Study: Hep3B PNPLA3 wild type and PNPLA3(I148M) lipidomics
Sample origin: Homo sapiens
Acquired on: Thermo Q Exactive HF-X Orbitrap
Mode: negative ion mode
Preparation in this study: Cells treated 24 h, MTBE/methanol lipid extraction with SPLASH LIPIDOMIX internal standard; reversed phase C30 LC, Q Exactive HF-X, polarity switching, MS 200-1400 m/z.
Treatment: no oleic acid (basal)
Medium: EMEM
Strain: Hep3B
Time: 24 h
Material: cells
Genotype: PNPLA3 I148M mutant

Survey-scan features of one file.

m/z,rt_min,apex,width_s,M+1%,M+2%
712.4927,10.42,1.8e6,9,48,14
906.6165,10.42,7.4e5,8,57,17
841.5217,10.44,6.6e5,13,61,-
753.5425,10.44,5.8e5,8,51,-
762.5316,10.47,1.5e6,7,46,-
838.5609,10.47,1.1e6,18,47,15
383.3530,10.47,6.7e5,7,33,-
775.5384,10.48,4.1e6,19,-,-
788.5458,10.48,2.8e6,27,49,-
777.6339,10.48,2.1e6,15,50,16
750.5063,10.53,4.3e6,7,45,11
784.5137,10.53,3.6e6,8,45,13
871.5347,10.53,2.8e6,5,54,14
746.4985,10.53,8.5e5,10,-,-
897.5502,10.54,7.3e5,6,52,-
747.5665,10.59,8.1e7,9,45,12
808.5121,10.59,1.9e6,8,49,-
1450.1332,10.59,1.4e6,7,89,39
235.9257,10.59,8.7e5,4,-,-
877.5241,10.59,3.7e5,10,55,-
740.5473,10.60,1.7e7,7,42,11
797.6029,10.60,5.6e6,13,-,-
687.5437,10.60,5.1e6,9,48,9
1443.1125,10.60,4.3e5,5,87,40
648.4823,10.62,3.6e6,9,39,9
815.5550,10.62,2.2e6,11,52,12
739.5420,10.62,1.2e6,6,-,-
810.5278,10.62,9.2e5,9,44,-
580.4947,10.63,3.9e6,8,41,9
814.5600,10.63,1.0e6,12,-,-
1553.1261,10.66,3.7e5,8,103,67
918.5488,10.68,7.0e5,9,62,18
850.5608,10.69,2.4e7,10,53,16
777.6338,10.69,1.0e6,7,52,11
659.5136,10.72,1.7e6,5,43,7
771.5180,10.72,3.6e5,8,58,-
773.5341,10.74,6.7e6,7,-,-
729.6158,10.74,5.4e6,16,49,14
745.6105,10.74,2.4e6,10,-,-
1556.0870,10.74,3.7e5,8,102,-
782.6381,10.75,5.2e6,12,47,12
738.5087,10.75,1.8e6,7,38,-
733.5032,10.75,1.5e6,6,39,13
747.5208,10.75,6.7e5,6,51,-
365.3424,10.75,3.9e5,4,-,-
736.4918,10.75,3.6e5,7,36,-
799.5498,10.77,6.8e6,6,-,-
248.9601,10.77,5.1e6,9,5,-
726.5084,10.77,1.9e6,5,42,12
818.5172,10.77,9.9e5,12,56,-
759.5188,10.77,7.4e5,7,45,-
761.5313,10.77,7.1e5,7,-,-
796.5155,10.77,5.4e5,7,-,-
505.3507,10.77,4.8e5,8,31,-
744.5640,10.78,8.8e6,5,48,13
876.5764,10.78,3.2e6,13,63,18
698.5576,10.78,1.2e6,5,41,10
885.5497,10.78,9.9e5,5,46,-
1456.0585,10.78,7.3e5,7,86,41
691.5112,10.78,6.5e5,14,-,-
563.2281,10.78,4.7e5,6,26,54
561.2276,10.78,4.2e5,7,-,-
797.5341,10.78,4.1e5,8,50,-
560.2287,10.78,3.7e5,6,-,-
235.9258,10.80,3.4e6,4,-,-
231.9313,10.80,1.9e6,4,-,-
249.9779,10.80,1.3e6,4,-,-
747.6095,10.80,5.1e5,9,-,-
762.5083,10.81,8.8e7,10,48,13
750.5297,10.81,4.6e7,13,43,11
812.5506,10.81,2.9e6,5,46,-
1462.0716,10.81,4.2e5,4,103,-
719.5864,10.81,3.7e5,10,48,21
1468.0376,10.82,1.2e6,7,90,45
830.4959,10.85,1.4e6,9,49,15
690.5080,10.85,1.3e6,13,-,-
859.5344,10.85,1.1e6,6,42,-
1526.0221,10.85,7.2e5,4,81,43
762.5741,10.87,3.6e5,6,-,-
1494.0537,10.88,1.7e6,6,107,48
838.5605,10.88,6.0e5,9,52,-
773.5817,10.90,2.9e6,9,53,13
1482.0740,10.90,1.1e6,8,108,52
766.5197,10.90,4.6e5,11,-,-
662.4774,10.91,8.1e5,7,42,-
214.4126,10.91,4.8e5,11,-,-
886.5520,10.91,4.2e5,10,40,-
716.5224,10.93,4.5e6,24,47,13
844.5323,10.93,2.6e6,19,48,15
906.5028,10.93,4.0e5,10,56,-
1576.0757,10.93,3.9e5,10,70,-
776.5453,10.94,1.8e8,18,46,13
788.5237,10.94,3.8e7,9,48,14
1508.0900,10.94,4.5e6,10,96,47
1520.0695,10.94,1.2e6,8,107,57
856.5121,10.96,4.2e5,9,59,-
776.6113,10.97,1.3e6,13,-,-
770.2779,10.97,3.9e5,17,-,-
776.6289,10.99,1.3e6,18,-,-
720.4985,10.99,5.6e5,7,52,-
776.6526,10.99,4.8e5,12,57,-
909.5476,11.00,4.9e6,6,57,21
1534.1045,11.01,1.5e6,11,87,51
1558.1059,11.03,2.6e6,10,-,-
761.5335,11.03,4.4e5,11,-,-
1608.1209,11.04,8.9e5,9,105,61
746.5147,11.04,5.6e5,8,47,-
826.5610,11.06,9.7e7,10,49,15
894.5476,11.06,1.3e6,11,51,20
1559.1092,11.07,2.2e6,11,60,29
1584.1210,11.07,1.0e6,10,95,47
776.4782,11.10,6.9e5,12,-,-
688.4926,11.13,2.9e7,8,40,10
1420.0374,11.13,7.6e5,7,51,30
782.8893,11.13,4.4e5,17,-,-
861.5500,11.15,3.4e6,11,53,16
756.4795,11.15,4.0e5,8,48,-
852.5762,11.17,1.8e7,14,52,-
787.5503,11.17,8.8e5,11,35,-
1446.0540,11.17,3.9e5,9,95,-
834.5294,11.19,2.0e7,8,54,17
1521.0727,11.19,6.3e5,9,-,-
840.5530,11.22,8.8e5,7,50,-
714.5085,11.23,2.1e7,10,46,-
749.5812,11.23,1.9e6,11,47,13
1470.0532,11.23,1.5e6,10,87,63
1454.0229,11.23,6.9e5,7,65,-
1520.0675,11.23,5.7e5,10,-,-
1546.0850,11.23,5.5e5,8,76,-
636.4825,11.23,4.5e5,8,58,-
738.5086,11.25,1.6e8,8,47,13
1478.0224,11.25,2.0e6,6,93,54
568.4944,11.25,1.9e6,7,40,10
806.4960,11.26,1.9e6,8,44,19
744.3917,11.26,5.0e5,6,-,-
732.6953,11.26,4.7e5,5,-,-
1496.0695,11.28,1.7e6,8,106,49
1504.0370,11.28,1.5e6,5,100,55
738.1556,11.28,4.0e5,7,-,-
1560.1206,11.30,6.6e5,13,85,47
760.5139,11.32,7.3e6,15,49,15
1625.0626,11.32,5.1e5,5,63,-
821.5332,11.32,4.5e5,4,55,-
721.5031,11.33,5.0e6,7,46,14
214.4110,11.33,6.3e5,15,-,-
885.5503,11.35,1.4e8,5,50,17
764.5239,11.35,1.3e8,10,48,13
802.5609,11.35,7.2e7,17,49,13
1651.0802,11.35,1.8e6,5,98,47
231.9313,11.35,1.8e6,7,-,-
1522.0846,11.35,1.8e6,10,89,47
1643.1109,11.35,1.3e6,6,95,51
1530.0528,11.35,1.2e6,7,99,56
1772.1044,11.35,6.6e5,4,98,45
1617.0928,11.35,4.0e5,5,76,83
1548.0955,11.35,3.9e5,15,90,-
832.5113,11.36,1.7e6,10,45,-
953.5373,11.36,1.2e6,6,54,-
764.1457,11.36,4.2e5,9,-,-
747.5189,11.38,2.9e7,11,44,13
911.5658,11.42,2.9e6,6,51,19
870.5481,11.42,1.4e6,18,50,-
790.5384,11.45,6.4e6,9,49,16
1472.0690,11.48,4.0e5,9,113,59
714.5086,11.49,3.7e7,7,43,11
782.4957,11.49,1.1e6,7,39,14
761.5799,11.51,1.1e6,13,44,14
235.9258,11.52,1.1e6,3,-,-
814.5602,11.52,6.0e5,14,49,-
249.9780,11.52,3.7e5,4,-,-
773.5346,11.54,3.1e6,14,48,-
862.5540,11.54,5.3e5,23,-,-
810.5296,11.58,2.3e7,9,50,14
740.5243,11.59,3.8e7,9,47,12
808.5114,11.59,9.6e5,9,49,-
746.5138,11.63,3.4e6,7,-,-
840.5771,11.63,6.1e5,15,53,-
864.5774,11.63,3.7e5,11,-,-
836.5447,11.64,7.9e6,9,51,15
726.5084,11.64,6.8e5,8,49,13
764.5476,11.70,8.1e6,10,46,12
797.5364,11.70,2.1e6,8,46,14
772.5294,11.70,1.1e6,10,-,-
737.5833,11.71,9.7e5,10,40,12
752.5239,11.73,1.9e6,10,46,13
865.5917,11.73,1.2e6,11,57,-
873.5502,11.73,8.0e5,6,51,-
797.6048,11.74,4.1e7,11,46,13
824.5457,11.74,4.4e5,14,53,-
796.5987,11.76,2.7e6,12,-,-
878.5919,11.76,1.4e6,14,58,17
786.5299,11.77,3.5e6,10,47,17
897.5671,11.77,4.6e5,15,27,-
828.5766,11.80,2.9e7,15,52,15
852.5763,11.81,6.7e6,15,53,-
861.5502,11.81,1.1e6,8,-,-
896.5638,11.81,8.4e5,13,-,-
1096.6998,11.81,6.8e5,8,64,20
582.5106,11.81,3.7e5,6,35,-
790.5619,11.83,3.0e7,15,48,12
